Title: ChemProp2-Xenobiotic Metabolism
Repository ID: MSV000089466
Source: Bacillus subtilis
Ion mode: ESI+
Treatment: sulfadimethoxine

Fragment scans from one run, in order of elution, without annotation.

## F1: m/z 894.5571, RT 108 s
peaks <- data.frame(peak_mz = c(74.0970, 147.1855, 183.1624, 184.1651, 185.1594, 292.2282, 294.2243, 303.3467, 401.2931, 403.2912, 405.2868),
  int = c(85, 18, 100, 3, 31, 5, 5, 3, 14, 26, 5))

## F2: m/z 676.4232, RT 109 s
peaks <- data.frame(peak_mz = c(74.0971, 88.9494, 147.1857, 149.1293, 183.1625, 185.1592, 211.0080, 230.8971, 285.1026, 572.8182, 620.0239),
  int = c(100, 3, 14, 3, 73, 33, 3, 3, 4, 4, 4))

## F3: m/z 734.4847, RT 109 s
peaks <- data.frame(peak_mz = c(74.0971, 75.1004, 147.1856, 183.1624, 184.1661, 185.1593, 294.2254, 405.2898),
  int = c(100, 2, 14, 52, 3, 48, 3, 2))

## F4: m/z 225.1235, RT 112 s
peaks <- data.frame(peak_mz = c(56.0502, 57.0706, 69.0704, 70.0657, 84.0448, 84.0814, 86.0606, 86.0972, 91.0546, 96.0813, 97.0653, 98.0967, 110.0598, 112.0761, 113.0710, 114.0916, 129.0657, 130.0499, 136.1121, 141.0663, 141.1019, 153.0658, 156.9753, 157.9826, 169.1333, 178.9572, 179.1180, 180.1023, 181.1341, 197.1286, 197.1624, 201.9746, 207.1121, 207.1476, 220.9241, 225.1214),
  int = c(5, 5, 12, 9, 11, 100, 81, 27, 4, 23, 25, 9, 6, 11, 9, 9, 15, 6, 25, 20, 8, 8, 17, 5, 33, 13, 10, 5, 24, 61, 8, 9, 10, 5, 10, 76))

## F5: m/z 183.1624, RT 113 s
peaks <- data.frame(peak_mz = c(57.0706, 70.0658, 72.9378, 74.0971, 90.9483, 113.9640, 131.9744, 138.1279, 155.1180, 159.9692, 160.0520),
  int = c(9, 3, 5, 100, 2, 11, 8, 3, 4, 3, 6))

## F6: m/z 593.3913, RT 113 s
peaks <- data.frame(peak_mz = c(74.0971, 147.1854, 155.1305, 183.1620, 185.1592, 225.1650, 428.0170),
  int = c(100, 10, 3, 44, 13, 4, 3))

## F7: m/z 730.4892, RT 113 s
peaks <- data.frame(peak_mz = c(74.0971, 147.1856, 183.1623, 185.1593, 292.2274, 294.2255, 401.2940, 403.2901),
  int = c(100, 13, 88, 18, 4, 2, 2, 2))

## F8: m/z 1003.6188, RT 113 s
peaks <- data.frame(peak_mz = c(74.0970, 147.1853, 183.1622, 185.1598, 200.7869, 222.1147, 254.7781, 292.2279, 401.2911, 403.2913, 405.2821, 431.4613, 646.7686),
  int = c(54, 16, 100, 24, 5, 8, 5, 6, 22, 26, 6, 4, 5))

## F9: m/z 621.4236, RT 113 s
peaks <- data.frame(peak_mz = c(74.0971, 147.1858, 183.1625, 185.1594, 217.2577),
  int = c(100, 9, 52, 13, 2))

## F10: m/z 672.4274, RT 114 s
peaks <- data.frame(peak_mz = c(74.0971, 88.0461, 147.1851, 183.1624, 303.3277),
  int = c(92, 4, 10, 100, 7))

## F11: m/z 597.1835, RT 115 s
peaks <- data.frame(peak_mz = c(288.0717, 325.0664, 342.0818, 343.0769, 353.0612, 371.0725, 569.1878),
  int = c(2, 3, 2, 100, 16, 6, 12))

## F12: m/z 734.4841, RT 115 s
peaks <- data.frame(peak_mz = c(74.0971, 75.1003, 147.1856, 183.1623, 184.1665, 185.1593, 294.2247, 405.2884),
  int = c(100, 3, 13, 54, 4, 50, 4, 2))

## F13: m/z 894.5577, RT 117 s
peaks <- data.frame(peak_mz = c(74.0971, 147.1860, 183.1624, 184.1652, 185.1593, 292.2293, 294.2242, 303.3328, 401.2935, 403.2921, 405.2881),
  int = c(84, 17, 100, 2, 30, 6, 5, 3, 17, 23, 5))

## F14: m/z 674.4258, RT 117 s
peaks <- data.frame(peak_mz = c(74.0971, 114.1325, 147.1857, 183.1624, 185.1589, 292.2305, 332.8041),
  int = c(100, 2, 13, 87, 14, 3, 3))

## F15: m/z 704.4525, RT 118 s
peaks <- data.frame(peak_mz = c(74.0970, 106.9805, 147.1858, 183.1621, 185.1598, 249.2974, 303.3250, 340.1921, 627.5714),
  int = c(100, 6, 14, 70, 35, 6, 18, 6, 6))

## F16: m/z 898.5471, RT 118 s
peaks <- data.frame(peak_mz = c(74.0971, 128.1140, 131.8673, 147.1857, 175.0686, 183.1622, 185.1596, 287.8310, 294.2257, 403.2904, 405.2878, 745.4184),
  int = c(100, 5, 6, 20, 6, 70, 73, 6, 12, 21, 15, 37))

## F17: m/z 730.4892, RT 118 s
peaks <- data.frame(peak_mz = c(74.0971, 147.1856, 183.1624, 185.1594, 292.2278, 294.2255, 401.2943, 403.2904),
  int = c(100, 13, 86, 18, 4, 2, 2, 2))

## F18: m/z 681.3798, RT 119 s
peaks <- data.frame(peak_mz = c(64.0505, 74.0971, 96.0788, 132.0553, 134.0523, 147.1860, 183.1628, 185.1594, 200.8986, 205.1439, 207.1415, 241.1198, 243.1167, 303.3219, 352.1840, 524.0400),
  int = c(5, 77, 10, 100, 42, 6, 23, 11, 5, 13, 8, 11, 15, 13, 11, 5))

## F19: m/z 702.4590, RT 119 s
peaks <- data.frame(peak_mz = c(74.0970, 147.1855, 183.1623, 185.1588, 205.1075, 220.9734),
  int = c(100, 15, 84, 13, 5, 5))

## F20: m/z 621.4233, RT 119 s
peaks <- data.frame(peak_mz = c(74.0971, 147.1857, 183.1624, 185.1594),
  int = c(100, 9, 51, 13))

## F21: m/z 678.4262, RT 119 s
peaks <- data.frame(peak_mz = c(52.0820, 74.0970, 98.0166, 113.1016, 132.0554, 147.1859, 183.1625, 185.1601, 253.9886, 266.0153, 309.8300, 394.9415, 551.9787),
  int = c(5, 100, 5, 7, 23, 9, 41, 29, 7, 5, 6, 5, 7))

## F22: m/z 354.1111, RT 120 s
peaks <- data.frame(peak_mz = c(72.0814, 72.9379, 74.0971, 86.0972, 134.0528, 143.9737, 153.1028, 184.9646, 186.0213, 195.1490, 199.0166, 202.9736, 213.0324, 215.0481, 227.0101, 229.0263, 231.0425, 241.0275, 242.0841, 243.0427, 245.0217, 254.0484, 255.0778, 267.0797, 269.0946, 283.0747, 285.0539, 285.0893, 287.1055, 301.0851, 303.1004, 310.1228, 313.0839, 331.0952, 344.0876, 354.1098),
  int = c(8, 6, 13, 12, 5, 4, 3, 4, 7, 24, 15, 4, 5, 6, 5, 5, 5, 4, 4, 9, 4, 4, 4, 4, 33, 29, 5, 47, 96, 6, 27, 6, 24, 100, 9, 8))

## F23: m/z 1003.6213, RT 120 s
peaks <- data.frame(peak_mz = c(74.0971, 85.9339, 95.0013, 136.0010, 147.0026, 147.1857, 183.1625, 185.1595, 221.1400, 292.2266, 369.4230, 401.2932, 403.2913, 507.1392, 509.6839, 612.5853, 783.0714),
  int = c(63, 4, 4, 4, 4, 14, 100, 29, 10, 6, 4, 26, 33, 4, 5, 4, 4))

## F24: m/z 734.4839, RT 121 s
peaks <- data.frame(peak_mz = c(74.0971, 75.1004, 147.1856, 183.1624, 184.1662, 185.1593, 294.2249),
  int = c(100, 3, 13, 52, 4, 51, 4))

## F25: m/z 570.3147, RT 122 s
peaks <- data.frame(peak_mz = c(74.0971, 96.0786, 101.0250, 112.8920, 132.0552, 134.0524, 183.1616, 205.1445, 241.1203, 503.8803),
  int = c(68, 11, 4, 5, 100, 24, 9, 8, 7, 5))

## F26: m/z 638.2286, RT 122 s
peaks <- data.frame(peak_mz = c(74.0971, 101.9728, 183.1618, 200.1374, 303.3208, 311.0323),
  int = c(100, 4, 14, 4, 8, 4))

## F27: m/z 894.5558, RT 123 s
peaks <- data.frame(peak_mz = c(74.0971, 147.1858, 183.1624, 184.1667, 185.1595, 220.1101, 292.2290, 294.2247, 401.2938, 403.2913, 405.2891),
  int = c(78, 14, 100, 3, 29, 4, 6, 5, 17, 25, 5))

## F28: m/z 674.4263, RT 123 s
peaks <- data.frame(peak_mz = c(74.0971, 111.9699, 140.9869, 147.1855, 183.1624, 185.1590, 193.9369, 512.5541, 667.1226),
  int = c(100, 2, 2, 13, 75, 16, 3, 3, 3))

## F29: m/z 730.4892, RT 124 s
peaks <- data.frame(peak_mz = c(74.0971, 147.1856, 183.1623, 185.1593, 292.2284, 294.2241, 401.2937, 403.2909),
  int = c(100, 13, 89, 18, 4, 2, 2, 2))

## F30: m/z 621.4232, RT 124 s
peaks <- data.frame(peak_mz = c(74.0971, 147.1857, 183.1623, 185.1593, 356.0689),
  int = c(100, 9, 51, 12, 3))

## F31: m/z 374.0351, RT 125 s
peaks <- data.frame(peak_mz = c(130.0653, 209.0010, 221.9765, 265.0482, 338.0581, 356.0692, 374.0353),
  int = c(79, 4, 2, 2, 6, 100, 42))

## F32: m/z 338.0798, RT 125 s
peaks <- data.frame(peak_mz = c(69.0706, 83.0496, 144.9688, 158.0264, 165.1026, 168.9700, 176.0370, 179.1183, 183.0224, 193.0974, 198.0916, 201.0321, 206.1278, 211.0175, 226.0859, 229.0271, 239.0491, 243.0428, 247.0376, 261.0545, 265.0481, 269.0596, 270.0544, 271.0740, 285.0527, 288.0634, 303.0638, 315.0636, 333.0748, 338.0798),
  int = c(3, 2, 2, 9, 3, 3, 8, 3, 4, 23, 8, 13, 4, 3, 5, 15, 2, 9, 100, 2, 99, 6, 3, 3, 19, 3, 17, 49, 10, 3))

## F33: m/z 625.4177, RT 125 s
peaks <- data.frame(peak_mz = c(74.0971, 75.1001, 147.1858, 183.1624, 185.1594),
  int = c(100, 2, 8, 22, 34))

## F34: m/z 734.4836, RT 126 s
peaks <- data.frame(peak_mz = c(74.0971, 75.1004, 147.1856, 183.1624, 184.1656, 185.1593, 294.2257),
  int = c(100, 3, 14, 50, 3, 44, 3))

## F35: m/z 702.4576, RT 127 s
peaks <- data.frame(peak_mz = c(74.0971, 147.1852, 183.1625, 185.1590, 292.2273, 294.2210, 303.3322, 612.4870),
  int = c(100, 14, 91, 26, 5, 4, 15, 4))

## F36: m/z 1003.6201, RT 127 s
peaks <- data.frame(peak_mz = c(74.0971, 147.1853, 183.1624, 185.1599, 221.0477, 221.0697, 241.8837, 292.2280, 303.3326, 401.2940, 403.2918, 405.2846, 919.8205),
  int = c(58, 14, 100, 26, 5, 11, 3, 8, 4, 28, 29, 6, 4))

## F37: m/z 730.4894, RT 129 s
peaks <- data.frame(peak_mz = c(74.0971, 147.1857, 183.1624, 185.1593, 292.2286, 294.2247),
  int = c(100, 13, 80, 17, 4, 2))

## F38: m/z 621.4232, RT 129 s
peaks <- data.frame(peak_mz = c(74.0971, 147.1858, 183.1624, 185.1594),
  int = c(100, 11, 49, 12))

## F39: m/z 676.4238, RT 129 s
peaks <- data.frame(peak_mz = c(74.0971, 75.9825, 117.0118, 147.1851, 183.1625, 185.1595, 220.7870, 220.8089, 252.3101, 269.9937, 303.3220),
  int = c(100, 3, 4, 13, 66, 35, 8, 5, 4, 4, 5))

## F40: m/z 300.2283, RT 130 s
peaks <- data.frame(peak_mz = c(56.0761, 57.0705, 70.0658, 74.0971, 91.0550, 116.9665, 130.0649, 191.0182, 197.1063, 206.0450, 208.0869, 222.1023, 225.1003, 235.0078, 236.1183, 241.0952, 247.9707, 264.1133, 268.1109, 282.1242, 282.1546),
  int = c(3, 11, 4, 100, 6, 12, 2, 10, 3, 4, 9, 9, 3, 6, 4, 3, 3, 11, 2, 12, 3))
